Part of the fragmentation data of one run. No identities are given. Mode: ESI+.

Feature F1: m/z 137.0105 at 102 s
m=96.9623 h=66
m=97.9936 h=221
m=99.9876 h=60
m=105.9790 h=60
m=106.9986 h=334
m=107.9968 h=92
m=116.0038 h=1000
m=117.8725 h=53
m=119.9188 h=61
m=121.0459 h=66
m=123.9932 h=61
m=124.9568 h=52
m=125.0106 h=214

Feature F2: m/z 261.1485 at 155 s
m=134.9370 h=561
m=162.9913 h=585
m=164.9245 h=549
m=173.0585 h=537
m=178.9473 h=695
m=197.9708 h=537
m=215.9868 h=646
m=216.8651 h=573
m=217.0146 h=622
m=218.9008 h=658
m=219.1003 h=1000
m=243.1175 h=573
m=259.1200 h=951
m=259.2547 h=549

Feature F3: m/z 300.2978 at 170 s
m=126.0942 h=434
m=140.1422 h=1000
m=141.1469 h=418
m=142.0894 h=434
m=160.1331 h=574
m=177.0830 h=418
m=182.1065 h=426
m=198.0830 h=434
m=208.0131 h=426
m=219.0953 h=607
m=229.0534 h=508
m=254.1755 h=434
m=261.0459 h=459
m=265.1428 h=656

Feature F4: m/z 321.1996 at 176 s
m=119.0838 h=359
m=123.0459 h=352
m=133.0987 h=427
m=162.9731 h=1000
m=179.1059 h=338
m=210.0907 h=400
m=240.9824 h=828
m=258.9955 h=496
m=259.0852 h=372
m=266.9341 h=566
m=278.1001 h=400
m=282.1235 h=331
m=318.6823 h=427
m=319.1846 h=393

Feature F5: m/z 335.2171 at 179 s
m=135.0965 h=382
m=172.1094 h=368
m=179.9683 h=465
m=205.0157 h=368
m=257.9758 h=972
m=259.9696 h=431
m=275.9933 h=493
m=278.1427 h=389
m=283.0932 h=452
m=292.9209 h=410
m=300.2778 h=382
m=332.1522 h=389
m=333.1597 h=1000
m=333.2050 h=924

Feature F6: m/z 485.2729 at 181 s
m=211.1589 h=262
m=225.1633 h=429
m=313.1723 h=243
m=337.2449 h=438
m=412.2793 h=771
m=413.2679 h=714
m=431.2967 h=305
m=448.3103 h=429
m=449.2979 h=267
m=452.2739 h=314
m=466.3191 h=357
m=467.3090 h=257
m=470.2872 h=1000
m=483.1237 h=271

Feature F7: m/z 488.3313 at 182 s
m=214.1276 h=306
m=337.2110 h=314
m=340.7137 h=336
m=373.2216 h=329
m=408.1787 h=453
m=413.2641 h=1000
m=414.2776 h=482
m=420.2131 h=314
m=441.2952 h=372
m=467.9224 h=336
m=470.2874 h=766
m=471.2344 h=504
m=471.2902 h=482
m=485.2273 h=445

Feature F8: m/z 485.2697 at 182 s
m=173.0741 h=343
m=229.0772 h=562
m=229.1375 h=416
m=293.2206 h=343
m=304.2025 h=372
m=353.0671 h=365
m=412.2809 h=496
m=413.2658 h=1000
m=433.7442 h=350
m=434.2915 h=409
m=448.3061 h=475
m=452.2697 h=343
m=470.2975 h=467
m=483.2046 h=496

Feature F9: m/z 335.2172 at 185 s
m=107.9716 h=573
m=165.0660 h=697
m=195.0638 h=629
m=201.1306 h=832
m=257.9808 h=988
m=259.2834 h=584
m=273.1833 h=607
m=274.0886 h=641
m=275.1174 h=562
m=281.0144 h=595
m=289.1609 h=697
m=300.2758 h=674
m=306.1112 h=584
m=333.1729 h=1000

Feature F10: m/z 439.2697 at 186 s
m=136.0737 h=242
m=140.0533 h=221
m=160.9324 h=233
m=167.0665 h=225
m=196.0157 h=208
m=226.9590 h=212
m=267.1656 h=1000
m=271.1710 h=267
m=322.3697 h=221
m=341.1552 h=221
m=355.1722 h=225
m=360.1062 h=221
m=406.1714 h=254
m=437.2365 h=258

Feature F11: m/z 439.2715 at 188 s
m=201.1308 h=199
m=232.1238 h=179
m=253.0917 h=307
m=265.1528 h=429
m=267.1671 h=1000
m=304.8907 h=297
m=339.2429 h=176
m=359.1628 h=247
m=365.0742 h=176
m=381.6544 h=183
m=423.0235 h=210
m=432.3659 h=176
m=437.1835 h=291
m=437.2312 h=203

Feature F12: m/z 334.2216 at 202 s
m=121.1052 h=407
m=151.0754 h=464
m=167.0689 h=431
m=175.1144 h=447
m=178.1003 h=431
m=219.8912 h=464
m=243.0740 h=455
m=258.1151 h=480
m=265.0933 h=398
m=273.1800 h=545
m=313.1779 h=423
m=317.2187 h=585
m=331.1866 h=415
m=332.1952 h=1000

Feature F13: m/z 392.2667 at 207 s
m=149.0231 h=490
m=149.0790 h=245
m=190.0597 h=255
m=264.0515 h=284
m=299.8730 h=293
m=306.1311 h=1000
m=306.1953 h=240
m=316.8164 h=245
m=327.0893 h=240
m=356.1032 h=284
m=376.2118 h=279
m=376.2388 h=264
m=377.2972 h=255
m=390.1496 h=284

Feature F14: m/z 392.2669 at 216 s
m=135.1176 h=298
m=154.0870 h=304
m=180.9055 h=311
m=223.1290 h=317
m=225.0893 h=311
m=236.2659 h=391
m=250.1006 h=416
m=279.1034 h=298
m=291.1565 h=323
m=306.1282 h=354
m=313.1759 h=447
m=334.1128 h=317
m=337.8984 h=354
m=390.2288 h=1000

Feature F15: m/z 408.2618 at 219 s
m=121.0485 h=79
m=152.0690 h=132
m=207.0848 h=80
m=239.0754 h=132
m=240.0833 h=65
m=292.1149 h=1000
m=293.1202 h=291
m=306.1298 h=173
m=307.0804 h=68
m=307.1371 h=81
m=362.1599 h=63
m=384.0726 h=69
m=390.2285 h=206
m=406.2541 h=117

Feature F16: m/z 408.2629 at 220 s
m=152.0671 h=110
m=207.0870 h=97
m=292.1154 h=1000
m=293.1166 h=170
m=306.1317 h=70
m=390.2231 h=50
m=406.2572 h=44

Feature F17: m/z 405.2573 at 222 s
m=152.0706 h=53
m=166.0811 h=47
m=207.0937 h=50
m=292.1147 h=1000
m=293.1173 h=69
m=390.2243 h=60

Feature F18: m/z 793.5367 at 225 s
m=150.0537 h=49
m=152.0707 h=48
m=215.1514 h=44
m=236.0914 h=56
m=292.1140 h=1000
m=293.1207 h=159
m=405.2429 h=46
m=406.2154 h=81
m=406.2580 h=274
m=407.2625 h=62
m=408.2352 h=845
m=409.2397 h=321
m=410.2374 h=101
m=437.2025 h=60

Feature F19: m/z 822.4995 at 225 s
m=208.0878 h=110
m=236.9668 h=85
m=292.1156 h=208
m=382.1873 h=84
m=390.2293 h=85
m=406.2511 h=127
m=406.2840 h=103
m=408.2310 h=102
m=409.2388 h=72
m=437.1920 h=1000
m=438.1972 h=432
m=453.1703 h=91
m=454.1644 h=74
m=705.4058 h=70

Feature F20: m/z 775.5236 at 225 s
m=83.0306 h=71
m=208.0978 h=117
m=292.1144 h=186
m=293.1147 h=123
m=390.2247 h=1000
m=391.2273 h=204
m=392.2371 h=322
m=393.2409 h=158
m=406.2572 h=296
m=407.2610 h=147
m=408.1353 h=71
m=408.2379 h=491
m=409.2407 h=99
m=733.0883 h=83

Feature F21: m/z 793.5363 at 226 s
m=198.0440 h=86
m=207.0804 h=84
m=210.0965 h=67
m=292.1137 h=1000
m=293.1151 h=146
m=390.2201 h=99
m=406.2539 h=948
m=407.1832 h=67
m=407.2607 h=176
m=408.2347 h=893
m=409.2391 h=219
m=410.2459 h=121
m=473.0041 h=78
m=565.6130 h=77

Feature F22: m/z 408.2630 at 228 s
m=152.0657 h=68
m=207.0865 h=57
m=208.0928 h=42
m=292.1159 h=1000
m=293.1180 h=163
m=390.2245 h=56
m=406.2565 h=834

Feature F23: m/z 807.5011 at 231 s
m=220.9284 h=99
m=348.2103 h=142
m=390.2225 h=96
m=391.2349 h=150
m=392.2442 h=162
m=394.2480 h=115
m=437.1913 h=1000
m=438.1982 h=131
m=519.8947 h=115
m=607.8326 h=109
m=647.8087 h=105
m=725.9926 h=99
m=777.9207 h=94
m=805.4070 h=99

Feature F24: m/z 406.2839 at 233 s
m=152.0674 h=43
m=166.0828 h=47
m=207.0826 h=44
m=208.0932 h=56
m=262.1080 h=45
m=292.1155 h=1000
m=293.1227 h=93
m=390.2256 h=102
m=391.2273 h=76
m=404.2417 h=73

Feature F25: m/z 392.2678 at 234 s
m=134.0555 h=559
m=150.0507 h=607
m=175.0857 h=631
m=179.0553 h=536
m=207.1007 h=679
m=267.1520 h=619
m=278.1089 h=583
m=329.9930 h=631
m=353.1949 h=643
m=360.0271 h=583
m=374.2253 h=810
m=375.7564 h=667
m=390.2267 h=965
m=390.2567 h=1000

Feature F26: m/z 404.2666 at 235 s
m=152.0685 h=169
m=193.0763 h=105
m=197.0481 h=107
m=207.0814 h=119
m=208.0955 h=200
m=251.1011 h=107
m=282.1469 h=105
m=292.1158 h=1000
m=295.9161 h=110
m=297.8741 h=105
m=334.1962 h=107
m=338.1698 h=105
m=382.0240 h=117
m=388.2610 h=117

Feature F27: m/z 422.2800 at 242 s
m=166.0828 h=66
m=221.0990 h=45
m=222.1089 h=55
m=306.1320 h=1000
m=307.1355 h=219
m=308.1334 h=40
m=404.2410 h=85

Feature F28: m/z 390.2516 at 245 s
m=128.0709 h=537
m=144.1004 h=307
m=226.1103 h=282
m=240.1260 h=956
m=241.1241 h=800
m=242.1290 h=256
m=293.2209 h=274
m=352.2503 h=685
m=353.2494 h=718
m=354.2587 h=326
m=366.2638 h=959
m=382.2563 h=1000
m=383.2599 h=326
m=386.2494 h=700

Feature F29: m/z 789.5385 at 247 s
m=208.0905 h=94
m=222.1103 h=133
m=306.1296 h=403
m=388.2071 h=115
m=390.2238 h=834
m=391.2319 h=351
m=392.2343 h=248
m=393.2401 h=127
m=394.2600 h=113
m=404.2411 h=1000
m=405.2412 h=336
m=406.2471 h=143
m=422.2504 h=460
m=423.2553 h=208

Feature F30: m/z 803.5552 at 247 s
m=164.0679 h=55
m=166.0807 h=120
m=222.1059 h=113
m=236.0906 h=72
m=237.1006 h=49
m=306.1317 h=360
m=307.1337 h=47
m=404.2401 h=1000
m=405.2421 h=341
m=406.2519 h=186
m=407.2549 h=76
m=408.2362 h=114
m=422.2511 h=529
m=423.2533 h=96

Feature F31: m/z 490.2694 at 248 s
m=207.0641 h=87
m=222.1039 h=158
m=291.0815 h=93
m=306.1320 h=568
m=307.1407 h=293
m=322.7379 h=113
m=335.7368 h=87
m=397.2490 h=91
m=404.2457 h=165
m=422.2507 h=1000
m=422.2986 h=165
m=423.2637 h=160
m=444.2242 h=144
m=487.2758 h=96

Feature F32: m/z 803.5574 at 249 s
m=236.0843 h=49
m=306.1307 h=264
m=404.2404 h=1000
m=405.2422 h=244
m=406.2512 h=171
m=407.2561 h=61
m=408.2392 h=48
m=422.2505 h=423
m=423.2515 h=97

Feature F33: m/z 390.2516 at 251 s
m=131.0881 h=721
m=136.9162 h=640
m=176.0639 h=628
m=223.1733 h=640
m=232.9400 h=558
m=235.0436 h=581
m=235.0871 h=546
m=240.1277 h=1000
m=245.1543 h=546
m=296.9164 h=616
m=302.0858 h=697
m=316.1930 h=570
m=349.0591 h=663
m=355.2622 h=628

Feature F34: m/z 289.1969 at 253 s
m=124.9927 h=511
m=152.9452 h=580
m=175.1040 h=557
m=189.1175 h=602
m=229.9126 h=477
m=249.1935 h=648
m=250.1086 h=489
m=273.1804 h=671
m=273.2099 h=1000
m=273.2329 h=671
m=277.1847 h=489
m=280.9513 h=602
m=283.0835 h=545
m=287.3154 h=648

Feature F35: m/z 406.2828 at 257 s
m=147.1124 h=170
m=152.0664 h=479
m=214.1112 h=282
m=236.0907 h=597
m=269.0891 h=248
m=292.1146 h=218
m=316.9297 h=179
m=336.9487 h=167
m=338.1809 h=245
m=346.9285 h=182
m=368.3785 h=167
m=374.2303 h=170
m=400.3133 h=188
m=404.2400 h=1000

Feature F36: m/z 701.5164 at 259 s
m=166.0835 h=132
m=222.1085 h=65
m=226.9500 h=59
m=268.8590 h=59
m=332.8694 h=62
m=362.2265 h=1000
m=363.2314 h=233
m=406.2436 h=70
m=422.2461 h=103
m=430.9228 h=67
m=503.2321 h=61
m=534.2313 h=61
m=540.8152 h=73
m=651.0444 h=102

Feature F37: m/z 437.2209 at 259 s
m=152.0212 h=85
m=166.0842 h=87
m=220.9373 h=87
m=279.1496 h=80
m=287.8682 h=82
m=322.1075 h=165
m=342.4023 h=92
m=360.9299 h=80
m=362.2278 h=1000
m=369.4065 h=99
m=376.0146 h=101
m=381.4211 h=85
m=434.2295 h=85
m=435.2008 h=87

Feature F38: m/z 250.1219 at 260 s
m=97.9959 h=817
m=135.0526 h=831
m=140.0518 h=690
m=162.9710 h=1000
m=166.0826 h=817
m=172.0345 h=803
m=190.0984 h=676
m=204.0993 h=732
m=207.1184 h=718
m=210.2087 h=803
m=229.1105 h=676
m=232.0811 h=901
m=238.1105 h=704
m=248.1734 h=845

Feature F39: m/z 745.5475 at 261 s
m=139.1114 h=106
m=166.0826 h=106
m=226.9482 h=126
m=303.9597 h=119
m=362.2330 h=433
m=363.2316 h=179
m=388.2515 h=115
m=396.4716 h=113
m=404.2327 h=329
m=405.2533 h=174
m=406.2563 h=1000
m=407.2578 h=340
m=408.2664 h=190
m=617.8330 h=113

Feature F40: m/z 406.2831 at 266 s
m=176.0691 h=192
m=191.0188 h=199
m=227.8802 h=185
m=236.0931 h=416
m=251.2017 h=238
m=253.1010 h=189
m=292.1110 h=199
m=296.2102 h=185
m=329.0642 h=221
m=331.1849 h=189
m=340.2220 h=185
m=360.1982 h=235
m=380.8031 h=199
m=404.2391 h=1000

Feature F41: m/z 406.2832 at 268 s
m=152.0734 h=198
m=164.0736 h=198
m=233.1436 h=162
m=252.0890 h=183
m=252.9966 h=259
m=285.7113 h=158
m=292.1262 h=173
m=300.9282 h=165
m=362.9403 h=245
m=371.8661 h=191
m=379.9339 h=173
m=388.2495 h=227
m=403.2808 h=158
m=404.2411 h=1000

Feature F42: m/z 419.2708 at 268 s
m=101.0573 h=52
m=164.0654 h=63
m=166.0845 h=74
m=222.1127 h=207
m=292.1486 h=45
m=306.1301 h=1000
m=307.1316 h=62
m=357.1816 h=42
m=388.2412 h=63
m=404.2352 h=55

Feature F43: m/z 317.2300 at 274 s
m=45.9941 h=265
m=107.0843 h=302
m=131.1223 h=272
m=199.0335 h=272
m=207.0936 h=284
m=227.0488 h=327
m=237.0768 h=278
m=256.1145 h=278
m=258.0353 h=296
m=275.1077 h=364
m=281.2515 h=265
m=299.1938 h=1000
m=306.1949 h=265
m=315.2209 h=821

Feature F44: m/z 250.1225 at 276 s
m=95.9616 h=340
m=122.9893 h=347
m=140.1389 h=340
m=149.0496 h=340
m=166.0286 h=367
m=182.0487 h=620
m=194.0737 h=347
m=197.0030 h=353
m=211.1068 h=367
m=215.0993 h=593
m=220.1124 h=586
m=221.1145 h=353
m=227.1205 h=387
m=229.1165 h=1000

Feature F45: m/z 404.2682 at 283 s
m=142.0888 h=462
m=144.1031 h=330
m=181.1025 h=201
m=250.0999 h=190
m=254.1367 h=706
m=255.1418 h=580
m=256.1414 h=181
m=279.2462 h=176
m=366.2638 h=1000
m=367.2669 h=690
m=382.2625 h=198
m=401.2224 h=179
m=402.2241 h=574
m=402.3005 h=222

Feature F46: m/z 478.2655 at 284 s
m=133.0689 h=78
m=134.0671 h=68
m=164.1038 h=77
m=250.1034 h=1000
m=251.1075 h=117
m=253.2596 h=71
m=260.1916 h=71
m=292.8840 h=70
m=313.6999 h=70
m=338.4079 h=68
m=339.1967 h=80
m=450.9132 h=71
m=464.0572 h=70
m=476.2150 h=177

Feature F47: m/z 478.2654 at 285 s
m=250.1054 h=1000
m=476.2183 h=433
m=476.2511 h=589

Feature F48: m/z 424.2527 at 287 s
m=138.0494 h=78
m=164.0683 h=205
m=166.0835 h=431
m=218.0589 h=106
m=222.1100 h=206
m=228.1205 h=224
m=233.0982 h=82
m=250.1040 h=1000
m=251.1094 h=240
m=283.1039 h=113
m=288.9242 h=93
m=306.1325 h=464
m=404.2324 h=84
m=422.2550 h=109

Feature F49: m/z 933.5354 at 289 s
m=219.0570 h=58
m=250.1177 h=57
m=331.1905 h=61
m=383.7137 h=59
m=476.2246 h=97
m=477.2286 h=90
m=477.8619 h=58
m=478.1551 h=63
m=478.2325 h=1000
m=479.2354 h=343
m=480.2314 h=420
m=481.2349 h=175
m=710.7008 h=84
m=865.3790 h=61

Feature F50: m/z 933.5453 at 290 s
m=476.2163 h=45
m=478.2328 h=1000
m=479.2344 h=325
m=480.2296 h=417
m=481.2316 h=77

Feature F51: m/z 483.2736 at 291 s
m=480.2321 h=1000
m=481.2323 h=532

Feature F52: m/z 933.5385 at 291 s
m=478.2329 h=1000
m=479.2353 h=275
m=480.2308 h=295
m=481.2294 h=76

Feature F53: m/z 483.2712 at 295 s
m=149.0572 h=53
m=179.1433 h=56
m=208.0077 h=53
m=209.0250 h=46
m=246.1123 h=80
m=327.2083 h=53
m=383.1649 h=50
m=402.1832 h=49
m=424.6957 h=53
m=428.1395 h=54
m=430.0605 h=55
m=442.2418 h=49
m=480.2313 h=1000
m=481.2339 h=490

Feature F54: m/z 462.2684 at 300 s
m=134.0994 h=201
m=258.1828 h=232
m=334.8953 h=192
m=383.2166 h=192
m=383.6791 h=268
m=399.9511 h=232
m=413.8119 h=205
m=419.1912 h=201
m=427.2274 h=558
m=428.2175 h=196
m=442.2011 h=210
m=447.4042 h=196
m=459.3083 h=188
m=460.2261 h=1000

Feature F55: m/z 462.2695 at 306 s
m=182.1602 h=444
m=250.1044 h=920
m=300.2416 h=444
m=318.3766 h=389
m=357.8024 h=437
m=374.4071 h=428
m=402.6696 h=516
m=406.2757 h=540
m=449.2198 h=420
m=456.1681 h=405
m=458.1570 h=587
m=459.2405 h=1000
m=460.2207 h=500
m=460.2553 h=516

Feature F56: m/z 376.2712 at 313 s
m=115.0808 h=695
m=158.9618 h=729
m=222.1035 h=950
m=232.9584 h=797
m=242.2900 h=814
m=289.9385 h=695
m=296.2517 h=729
m=307.0281 h=932
m=312.9178 h=678
m=314.8923 h=763
m=314.9206 h=712
m=317.0821 h=831
m=326.7510 h=1000
m=374.1802 h=678

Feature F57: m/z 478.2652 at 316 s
m=250.1030 h=1000
m=251.1104 h=771
m=296.1674 h=524
m=322.0414 h=457
m=330.6586 h=562
m=342.2076 h=505
m=362.9937 h=524
m=394.2405 h=467
m=401.2354 h=562
m=409.1814 h=476
m=425.2493 h=629
m=439.1667 h=457
m=460.2253 h=457
m=462.3953 h=457

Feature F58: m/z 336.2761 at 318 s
m=109.0998 h=100
m=115.8787 h=73
m=128.0717 h=414
m=129.0752 h=101
m=149.1327 h=67
m=179.1774 h=98
m=189.1673 h=163
m=206.1147 h=1000
m=207.1216 h=95
m=207.1714 h=91
m=208.1207 h=72
m=240.9417 h=69
m=279.1902 h=67
m=318.2442 h=136

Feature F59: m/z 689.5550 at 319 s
m=206.1164 h=248
m=208.0997 h=70
m=298.8268 h=78
m=334.2371 h=65
m=335.1544 h=63
m=336.2472 h=249
m=338.2583 h=62
m=339.2546 h=59
m=376.2453 h=1000
m=376.3011 h=67
m=377.2490 h=273
m=378.2577 h=72
m=497.0160 h=70
m=500.5850 h=81

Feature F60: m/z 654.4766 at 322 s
m=126.0407 h=42
m=155.0840 h=50
m=208.0935 h=68
m=221.1149 h=46
m=301.1734 h=1000
m=302.1758 h=195
m=303.1862 h=65
m=305.1708 h=66
m=353.1387 h=54
m=360.6692 h=46
m=366.2120 h=42
m=376.0649 h=50
m=376.2401 h=151
m=513.2910 h=45

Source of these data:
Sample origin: Cyanobacteria
Acquired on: maXis
Study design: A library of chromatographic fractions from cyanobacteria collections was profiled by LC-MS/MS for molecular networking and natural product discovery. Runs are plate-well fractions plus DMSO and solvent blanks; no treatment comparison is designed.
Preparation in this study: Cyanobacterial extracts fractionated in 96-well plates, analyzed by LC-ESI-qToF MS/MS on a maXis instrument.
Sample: method: LC-ESI-qToF MS/MS, maXis
Project: Cyanobacteria
Repository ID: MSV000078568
